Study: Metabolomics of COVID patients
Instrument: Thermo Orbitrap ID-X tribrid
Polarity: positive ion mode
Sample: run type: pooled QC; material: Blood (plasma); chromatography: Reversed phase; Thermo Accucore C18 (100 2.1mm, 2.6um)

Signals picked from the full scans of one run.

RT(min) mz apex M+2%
10.56 399.2504 4.1e5 -
10.56 355.2660 4.0e5 -
10.56 313.1433 3.9e5 -
10.56 357.2806 3.8e5 -
10.56 129.0659 2.8e5 -
10.56 91.0544 2.4e5 -
10.56 263.2368 1.6e5 -
10.56 367.2090 1.6e5 -
10.57 335.1253 1.0e6 -
10.57 407.1827 8.9e5 -
10.57 285.2424 8.6e5 -
10.57 251.1277 5.8e5 -
10.57 458.3240 4.1e5 -
10.57 271.2267 3.9e5 -
10.57 381.0840 2.8e5 -
10.57 393.2611 2.7e5 -
10.57 343.2454 2.0e5 -
10.57 181.0495 1.7e5 -
10.57 164.9844 1.7e5 -
10.57 417.3359 1.6e5 -
10.58 200.2008 1.3e6 -
10.58 293.2088 1.3e6 -
10.58 341.2868 9.6e5 -
10.58 205.0859 7.8e5 -
10.58 73.0650 7.6e5 -
10.58 255.2318 7.0e5 -
10.58 163.0389 5.4e5 -
10.58 279.2318 4.8e5 -
10.58 409.2742 4.2e5 -
10.58 253.2161 4.1e5 -
10.58 299.2194 3.8e5 -
10.58 338.2325 3.2e5 -
10.58 367.2454 2.9e5 -
10.58 485.1123 2.6e5 -
10.58 347.1338 2.3e5 -
10.58 361.2710 2.2e5 -
10.58 372.3469 2.0e5 -
10.58 399.3253 1.8e5 -
10.58 305.2087 1.7e5 -
10.58 258.2427 1.6e5 -
10.59 132.9583 1.6e6 -
10.59 295.2265 2.6e5 -
10.59 351.2507 2.6e5 -
10.59 221.1536 2.4e5 -
10.59 323.2764 2.0e5 -
10.59 207.1743 1.9e5 -
10.59 209.1899 1.6e5 -
10.61 120.9794 1.9e6 -
10.61 116.9482 1.2e6 -
10.61 397.2921 7.3e5 -
10.61 379.2636 6.2e5 -
10.61 357.2996 4.3e5 -
10.61 239.2005 3.2e5 -
10.61 339.2889 3.0e5 -
10.61 297.2036 2.8e5 -
10.61 293.1746 2.0e5 -
10.61 435.3081 1.6e5 -
10.61 392.3132 1.6e5 -
10.62 120.1020 1.0e6 -
10.62 355.2840 9.2e5 -
10.62 251.2005 2.8e5 -
10.62 342.2903 2.3e5 -
10.62 315.1931 2.3e5 -
10.62 217.0818 2.0e5 -
10.62 373.2945 1.9e5 -
10.62 407.2766 1.8e5 -
10.63 143.0815 7.2e5 -
10.63 319.2244 6.8e5 -
10.63 425.2142 6.8e5 -
10.63 343.3025 3.4e5 -
10.63 222.1827 2.9e5 -
10.63 403.2321 2.4e5 -
10.63 340.2746 2.2e5 -
10.64 419.1825 6.2e5 -
10.64 463.2323 5.7e5 -
10.64 531.2198 3.0e5 -
10.64 397.2006 2.9e5 -
10.64 204.1415 2.7e5 -
10.64 315.1567 2.4e5 -
10.64 394.3289 1.7e5 -
10.65 241.2161 4.1e5 -
10.65 263.1980 4.1e5 -
10.65 425.1090 3.9e5 -
10.65 317.2088 2.4e5 -
10.65 281.2087 2.1e5 -
10.65 415.2824 1.6e5 -
10.66 339.2712 1.1e6 -
10.66 295.1880 5.3e5 -
10.66 273.2060 2.5e5 -
10.66 449.2871 2.5e5 -
10.66 537.3395 2.4e5 -
10.66 394.2826 2.1e5 -
10.66 104.9635 1.9e5 -
10.66 493.3133 1.8e5 -
10.66 380.2670 1.7e5 -
10.67 106.9639 1.4e6 -
10.67 88.9533 5.6e5 -
10.67 199.1692 5.5e5 -
10.67 313.2351 4.1e5 -
10.67 269.2103 3.5e5 -
